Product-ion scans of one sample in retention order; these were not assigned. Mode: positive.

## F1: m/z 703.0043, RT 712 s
      No.       m/e intensity
=============================
        1   87.0453        12
        2   89.0610       100
        3  131.0725         3
        4  133.0882        65
        5  134.0914         2
        6  175.0998         2
        7  177.1153        15
        8  221.1426         3
        9  283.1809         2
       10  503.3162        23
       11  504.3198         3

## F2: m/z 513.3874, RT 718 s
      No.       m/e intensity
=============================
        1   73.0281         3
        2   87.0438         3
        3   89.0593       100
        4   90.0627        15
        5  133.0855        54
        6  134.0890        16
        7  177.1119        11
        8  178.1155         3
        9  239.1491         3
       10  240.1520         2
       11  283.1757         3
       12  284.1794         2
       13  327.2013        25
       14  328.2049        29

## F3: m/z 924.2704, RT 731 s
      No.       m/e intensity
=============================
        1  149.0444        23
        2  223.0634        23
        3  281.0516        23
        4  285.0098        51
        5  299.0621        47
        6  301.0596        17
        7  341.0184        18
        8  355.0696       100
        9  356.0703        52
       10  357.0676        58
       11  359.0281        52
       12  360.0287        21
       13  361.0263        28
       14  371.1015        30
       15  373.0981        19
       16  429.0887        29
       17  430.0897        19
       18  431.0876        28

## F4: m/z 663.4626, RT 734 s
      No.       m/e intensity
=============================
        1   89.0594         2
        2  327.0782         4
        3  383.1411        10
        4  439.2035        27
        5  495.2657        55
        6  551.3282        25
        7  607.3915        15
        8  663.4645       100

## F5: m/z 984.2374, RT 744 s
      No.       m/e intensity
=============================
        1  149.0445        68
        2  167.0550        24
        3  221.0843        34
        4  225.0431        13
        5  239.0950        27
        6  281.0518        12
        7  299.0620        24
        8  460.9523        32
        9  475.0030        14
       10  478.9626        11
       11  534.9692        21
       12  549.0230        17
       13  594.9373       100
       14  608.9893        29
       15  612.9478        24
       16  668.9554        22
       17  683.0073        51
       18  771.0763        31

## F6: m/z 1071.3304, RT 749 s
      No.       m/e intensity
=============================
        1  149.0443        17
        2  223.0636         9
        3  225.0426        13
        4  268.9784        14
        5  281.0512        21
        6  285.0095        34
        7  299.0618        43
        8  341.0177        17
        9  355.0695       100
       10  356.0700        19
       11  357.0666        16
       12  359.0278        49
       13  360.0278         9
       14  361.0260         9
       15  371.1010        27
       16  429.0887        27
       17  431.0877         9
       18  445.1191         8

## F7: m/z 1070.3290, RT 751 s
      No.       m/e intensity
=============================
        1  149.0447        14
        2  167.0554         6
        3  223.0630         8
        4  225.0431        10
        5  227.0222         3
        6  268.9786        11
        7  281.0516        17
        8  285.0103        37
        9  299.0622        34
       10  341.0177        18
       11  344.9745         6
       12  355.0699       100
       13  359.0286        46
       14  371.1021        24
       15  373.0790         4
       16  415.0340         4
       17  429.0893        30
       18  445.1207        12

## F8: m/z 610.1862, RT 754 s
      No.       m/e intensity
=============================
        1   91.0574        14
        2  149.0451        16
        3  167.0558         7
        4  221.0848        28
        5  239.0954        22
        6  268.9791        11
        7  281.0520        14
        8  282.2799        18
        9  285.0105        31
       10  299.0623        25
       11  299.3069         7
       12  309.3271         7
       13  310.3110        19
       14  327.3376         7
       15  355.0702       100
       16  415.0379         6
       17  418.9958         8
       18  565.5654         9

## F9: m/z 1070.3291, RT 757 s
      No.       m/e intensity
=============================
        1  149.0445        12
        2  167.0551         5
        3  223.0635         9
        4  225.0430        12
        5  227.0221         4
        6  268.9785        13
        7  281.0517        19
        8  285.0099        39
        9  299.0621        38
       10  324.9873         6
       11  341.0184        19
       12  344.9761         5
       13  355.0698       100
       14  359.0283        47
       15  371.1015        27
       16  415.0382         4
       17  429.0891        28
       18  445.1213        11

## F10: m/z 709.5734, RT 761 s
      No.       m/e intensity
=============================
        1   89.0616        11
        2   98.0541        15
        3   98.0621       100
        4  115.0891         9
        5  133.0887         6
        6  143.0848        19
        7  161.0957        90
        8  254.2546         4
        9  351.3096         4
       10  379.3061        25
       11  397.2526         4
       12  397.3170        63
       13  415.3285        10
       14  495.2788         4
       15  496.2821         9
       16  552.3466         5
       17  608.4114         5
       18  664.4756         5

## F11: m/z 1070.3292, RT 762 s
      No.       m/e intensity
=============================
        1  149.0450        15
        2  167.0559         4
        3  223.0643         7
        4  225.0435        10
        5  268.9794        14
        6  281.0528        19
        7  285.0110        40
        8  299.0632        38
        9  303.0220         4
       10  324.9883         4
       11  341.0193        19
       12  355.0711       100
       13  359.0298        49
       14  371.1034        26
       15  373.0817         4
       16  415.0393         4
       17  429.0913        29
       18  445.1225         9

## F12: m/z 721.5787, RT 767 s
      No.       m/e intensity
=============================
        1  173.0954         4
        2  347.2984         4
        3  397.2200         4
        4  397.2828       100

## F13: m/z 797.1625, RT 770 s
      No.       m/e intensity
=============================
        1   89.0597       100
        2  133.0863        78
        3  146.0883        30
        4  203.9849        38
        5  587.2289        38
        6  750.8913        39
        7  797.1729        62

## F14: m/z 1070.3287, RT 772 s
      No.       m/e intensity
=============================
        1  149.0446        18
        2  223.0634         9
        3  225.0430        11
        4  268.9785        15
        5  281.0515        21
        6  285.0099        46
        7  286.0106        15
        8  299.0620        44
        9  300.0627        16
       10  341.0182        20
       11  355.0695       100
       12  356.0705        53
       13  359.0281        53
       14  360.0283        26
       15  371.1012        29
       16  372.1026        15
       17  429.0887        26
       18  430.0901        19

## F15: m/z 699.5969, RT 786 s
      No.       m/e intensity
=============================
        1   83.0873         6
        2   85.1030         9
        3   89.0074         6
        4   97.1032         9
        5  104.9939        14
        6  105.0027       100
        7  111.1193         5
        8  357.2917         4
        9  429.3155        13

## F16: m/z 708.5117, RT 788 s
      No.       m/e intensity
=============================
        1  383.1513         9
        2  439.1406         2
        3  439.2151        35
        4  495.1530         3
        5  495.1899         6
        6  495.2789       100
        7  551.2388         3
        8  551.3430        59
        9  607.2871         2
       10  607.4077        48
       11  663.4711        38
       12  708.5186         2

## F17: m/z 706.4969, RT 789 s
      No.       m/e intensity
=============================
        1  383.1489        10
        2  439.2125        37
        3  495.1498         3
        4  495.1893         4
        5  495.2756       100
        6  551.3400        59
        7  607.4037        46
        8  663.4671        34

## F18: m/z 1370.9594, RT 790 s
      No.       m/e intensity
=============================
        1  327.0780         3
        2  383.1414         6
        3  439.2038        23
        4  495.2658        87
        5  551.3285        62
        6  607.3914        63
        7  663.4535       100
        8  708.5117        18

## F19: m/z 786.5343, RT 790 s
      No.       m/e intensity
=============================
        1  124.0864       100
        2  383.1409         5
        3  439.2036        17
        4  495.2658        47
        5  551.3284        28
        6  607.3913        23
        7  663.4533        18

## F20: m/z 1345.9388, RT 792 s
      No.       m/e intensity
=============================
        1  439.2043        20
        2  440.2087        35
        3  495.2679        63
        4  496.2716       100
        5  497.2751        52
        6  498.2799        15
        7  551.3305        35
        8  552.3351        74
        9  553.3384        46
       10  554.3391        17
       11  607.3950        24
       12  608.3961        65
       13  609.4000        67
       14  610.4009        19
       15  663.4570        46
       16  664.4597        90
       17  665.4627        93
       18  666.4662        37

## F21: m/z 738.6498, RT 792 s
      No.       m/e intensity
=============================
        1   87.0450         7
        2   89.0611       100
        3   90.0637         7
        4  133.0883        55
        5  134.0911         7
        6  174.0476         4
        7  177.1155        14
        8  198.9755         5
        9  239.1538         4
       10  252.7351         4
       11  283.1782         5
       12  327.2090         7
       13  371.2351        30
       14  371.2804         4
       15  372.2392        17
       16  415.2294         8
       17  416.2327         7
       18  513.7648         4

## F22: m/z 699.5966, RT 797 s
      No.       m/e intensity
=============================
        1   83.0867         7
        2   85.1024        11
        3   89.0068         5
        4   97.1026        10
        5  105.0021       100
        6  111.1185         5
        7  357.2895         3
        8  429.3126        13
        9  699.6011         4

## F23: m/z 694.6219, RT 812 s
      No.       m/e intensity
=============================
        1   87.0437         4
        2   89.0593       100
        3  133.0855        62
        4  177.1118        11
        5  195.1232         3
        6  221.1398         3
        7  239.1488         6
        8  283.1754         7
        9  327.1556         2
       10  327.2012        70
       11  694.6179        11

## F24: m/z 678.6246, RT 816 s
      No.       m/e intensity
=============================
        1   87.0438         4
        2   89.0594       100
        3  117.0906         3
        4  133.0856        63
        5  177.1119        14
        6  195.1226         5
        7  197.1908         2
        8  239.1491         6
        9  283.1755        98
       10  678.6204         8

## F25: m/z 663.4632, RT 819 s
      No.       m/e intensity
=============================
        1   89.0592         2
        2  327.0772         3
        3  383.1410        13
        4  439.2035        32
        5  495.2654        64
        6  551.3277        28
        7  607.2835         1
        8  607.3907        16
        9  663.4640       100

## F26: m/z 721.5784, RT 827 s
      No.       m/e intensity
=============================
        1   89.0606         3
        2  126.0569         2
        3  189.0907         2
        4  347.3000         5
        5  397.2221         4
        6  397.2834       100
        7  564.5180         5

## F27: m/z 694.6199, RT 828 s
      No.       m/e intensity
=============================
        1   85.1008         3
        2   87.0437         5
        3   89.0593       100
        4  117.0904         3
        5  133.0855        68
        6  177.1120        14
        7  221.1382         4
        8  239.1487         6
        9  283.1757         9
       10  327.2012        62
       11  528.8677         2
       12  551.5060         3
       13  694.6193        11

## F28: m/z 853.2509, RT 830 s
      No.       m/e intensity
=============================
        1  149.0450        29
        2  223.0643        26
        3  285.0110        45
        4  286.0118        31
        5  287.0088        26
        6  299.0636        51
        7  300.0638        43
        8  301.0612        28
        9  355.0712       100
       10  356.0719        94
       11  357.0695        87
       12  358.0697        52
       13  359.0298        38
       14  360.0308        38
       15  361.0281        35
       16  372.1031        25
       17  373.0999        26
       18  430.0929        24

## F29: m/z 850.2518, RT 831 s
      No.       m/e intensity
=============================
        1   91.0573         7
        2  149.0449        12
        3  167.0554         5
        4  223.0640        18
        5  225.0433         8
        6  239.0956         4
        7  268.9792        10
        8  281.0522        16
        9  285.0104        33
       10  297.0832         4
       11  299.0625        35
       12  341.0187        14
       13  355.0704       100
       14  359.0291        38
       15  371.1019        27
       16  415.0377         4
       17  429.0900        24
       18  445.1209         9

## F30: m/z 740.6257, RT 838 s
      No.       m/e intensity
=============================
        1   87.0455        15
        2   89.0611       100
        3   90.0643        11
        4   95.0870        17
        5  101.0614        11
        6  113.1345         9
        7  133.0882        70
        8  134.0916        12
        9  149.0829        10
       10  151.1513        12
       11  177.1151        10
       12  192.9907         8
       13  239.1535        20
       14  265.9671        12
       15  351.2808        10
       16  415.2332        11
       17  563.5165         9
       18  612.4927        12

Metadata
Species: Burkholderia
Mass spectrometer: Orbitrap ID-X
Extract: butanol
Method: Orbitrap ID-X LC-MS/MS
Medium: 2S4G
Study: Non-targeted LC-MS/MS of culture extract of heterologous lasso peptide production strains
